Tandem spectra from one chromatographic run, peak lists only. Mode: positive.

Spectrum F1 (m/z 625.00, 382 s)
568.237 : 10, 494.172 : 10, 493.168 : 44, 453.115 : 9, 396.077 : 20, 395.074 : 100, 265.107 : 22, 207.065 : 36, 149.024 : 90, 121.029 : 31

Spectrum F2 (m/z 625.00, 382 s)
568.239 : 11, 494.172 : 9, 493.168 : 41, 396.077 : 19, 395.074 : 100, 265.107 : 21, 207.066 : 36, 150.027 : 8, 149.024 : 91, 121.029 : 32

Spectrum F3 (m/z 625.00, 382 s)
568.238 : 15, 493.168 : 42, 396.077 : 18, 395.074 : 98, 353.230 : 11, 265.108 : 22, 207.066 : 36, 151.033 : 12, 149.024 : 100, 121.029 : 35

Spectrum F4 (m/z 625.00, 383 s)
568.238 : 27, 493.168 : 44, 396.077 : 13, 395.073 : 72, 353.229 : 21, 265.107 : 25, 207.066 : 37, 151.033 : 24, 149.024 : 100, 121.029 : 34

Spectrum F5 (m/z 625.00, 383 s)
568.238 : 52, 493.168 : 63, 395.073 : 44, 353.229 : 32, 265.108 : 38, 222.128 : 28, 207.066 : 43, 151.033 : 42, 149.024 : 100, 121.029 : 31

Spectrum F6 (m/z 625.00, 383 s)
607.330 : 26, 568.238 : 65, 493.168 : 100, 455.224 : 50, 353.229 : 25, 265.108 : 51, 222.128 : 40, 207.066 : 39, 151.033 : 39, 149.024 : 67

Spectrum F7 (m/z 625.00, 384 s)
568.238 : 33, 494.172 : 22, 493.169 : 100, 455.224 : 49, 441.210 : 30, 265.108 : 40, 236.144 : 19, 222.128 : 22, 207.066 : 24, 149.024 : 29

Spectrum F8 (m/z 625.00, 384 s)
568.238 : 21, 497.142 : 14, 494.171 : 22, 493.168 : 100, 455.224 : 35, 441.210 : 39, 265.108 : 39, 236.144 : 14, 207.066 : 20, 149.024 : 18

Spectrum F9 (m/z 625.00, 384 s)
568.239 : 15, 497.143 : 23, 494.172 : 23, 493.169 : 100, 455.223 : 20, 441.210 : 41, 265.108 : 40, 236.144 : 11, 207.066 : 19, 149.024 : 17

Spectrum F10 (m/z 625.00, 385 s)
568.239 : 9, 497.142 : 38, 494.172 : 22, 493.168 : 100, 455.223 : 11, 441.210 : 36, 265.108 : 41, 251.091 : 9, 207.066 : 18, 149.024 : 18

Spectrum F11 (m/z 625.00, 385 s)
498.146 : 13, 497.142 : 60, 494.173 : 21, 493.169 : 100, 441.210 : 24, 266.112 : 7, 265.108 : 48, 251.092 : 15, 207.066 : 20, 149.024 : 23

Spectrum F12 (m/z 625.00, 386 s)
498.146 : 19, 497.142 : 84, 494.172 : 21, 493.169 : 100, 441.210 : 14, 265.108 : 56, 251.092 : 23, 207.066 : 24, 149.024 : 30, 114.092 : 9

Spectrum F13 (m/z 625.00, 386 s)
498.146 : 23, 497.143 : 100, 494.173 : 18, 493.169 : 86, 266.112 : 9, 265.108 : 57, 251.092 : 26, 207.066 : 28, 149.024 : 36, 114.092 : 12

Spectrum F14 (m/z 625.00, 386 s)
601.320 : 10, 498.146 : 23, 497.142 : 100, 494.173 : 15, 493.169 : 68, 265.108 : 51, 251.092 : 26, 207.066 : 28, 149.024 : 34, 114.092 : 14

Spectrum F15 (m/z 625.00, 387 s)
498.147 : 24, 497.143 : 100, 494.173 : 13, 493.169 : 60, 265.109 : 48, 251.093 : 24, 207.066 : 34, 193.050 : 13, 149.024 : 36, 114.092 : 16

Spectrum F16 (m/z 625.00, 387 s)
498.147 : 24, 497.143 : 100, 493.169 : 62, 279.095 : 12, 265.108 : 40, 251.092 : 22, 207.066 : 31, 193.050 : 19, 149.024 : 34, 114.092 : 17

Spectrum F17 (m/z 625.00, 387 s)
498.146 : 22, 497.143 : 100, 494.173 : 15, 493.169 : 68, 265.108 : 38, 251.092 : 22, 207.066 : 32, 193.050 : 20, 149.024 : 35, 114.092 : 16

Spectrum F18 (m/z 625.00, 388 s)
524.212 : 30, 498.146 : 23, 497.143 : 100, 494.172 : 16, 493.169 : 76, 265.108 : 41, 251.092 : 23, 207.066 : 36, 193.051 : 17, 149.024 : 37

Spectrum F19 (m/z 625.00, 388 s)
524.213 : 63, 498.146 : 23, 497.143 : 100, 494.173 : 20, 493.169 : 91, 265.108 : 47, 251.092 : 23, 207.066 : 48, 149.024 : 48, 114.092 : 20

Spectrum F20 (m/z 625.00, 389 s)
569.127 : 70, 525.214 : 29, 524.212 : 100, 497.142 : 79, 493.169 : 87, 329.136 : 35, 265.108 : 54, 207.066 : 64, 149.024 : 55, 114.092 : 22

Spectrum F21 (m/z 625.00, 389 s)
569.127 : 100, 525.212 : 30, 524.212 : 94, 497.142 : 40, 493.169 : 62, 455.226 : 50, 329.137 : 85, 265.109 : 45, 207.066 : 66, 149.024 : 51

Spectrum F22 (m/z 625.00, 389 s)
569.128 : 72, 524.213 : 50, 497.143 : 18, 493.170 : 31, 461.144 : 20, 455.226 : 81, 329.137 : 100, 265.109 : 32, 207.066 : 44, 149.024 : 32

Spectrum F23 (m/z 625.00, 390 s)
569.127 : 38, 524.213 : 29, 461.143 : 26, 456.229 : 20, 455.226 : 89, 330.140 : 19, 329.137 : 100, 265.109 : 29, 207.066 : 32, 149.024 : 25

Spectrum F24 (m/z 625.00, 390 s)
569.127 : 18, 524.213 : 19, 461.142 : 37, 456.229 : 16, 455.225 : 75, 330.140 : 18, 329.137 : 100, 265.108 : 31, 207.066 : 28, 149.024 : 23

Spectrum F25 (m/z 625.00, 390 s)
524.213 : 12, 461.143 : 46, 455.226 : 46, 330.140 : 17, 329.137 : 100, 313.105 : 13, 265.109 : 35, 207.066 : 23, 149.024 : 22, 105.034 : 14

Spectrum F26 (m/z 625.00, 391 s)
461.143 : 47, 455.225 : 22, 330.140 : 18, 329.136 : 100, 313.105 : 20, 269.093 : 12, 265.108 : 34, 207.066 : 23, 149.024 : 20, 105.034 : 15

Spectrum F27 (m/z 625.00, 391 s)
461.143 : 45, 455.226 : 10, 330.140 : 17, 329.137 : 100, 313.105 : 28, 265.108 : 34, 207.066 : 23, 149.024 : 21, 105.034 : 17, 91.055 : 12

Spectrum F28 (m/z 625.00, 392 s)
553.311 : 14, 462.145 : 15, 461.142 : 67, 330.140 : 18, 329.136 : 100, 313.105 : 39, 265.108 : 44, 207.066 : 35, 149.024 : 30, 105.034 : 22

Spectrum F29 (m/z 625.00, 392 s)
462.147 : 22, 461.143 : 100, 453.117 : 17, 329.137 : 59, 313.105 : 31, 265.108 : 64, 229.048 : 17, 207.066 : 50, 149.024 : 44, 105.034 : 17

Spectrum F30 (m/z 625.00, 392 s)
462.146 : 22, 461.143 : 100, 453.117 : 18, 329.137 : 17, 313.106 : 13, 265.108 : 58, 229.048 : 16, 207.066 : 43, 149.024 : 38, 114.092 : 8

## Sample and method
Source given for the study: cover crops
Material: root exudate
Setting: hydroponic
Method: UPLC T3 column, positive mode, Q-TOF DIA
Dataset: CoverCrop RootExudates LCMS/MS DIA
Keywords: cover crops, root exudates
MassIVE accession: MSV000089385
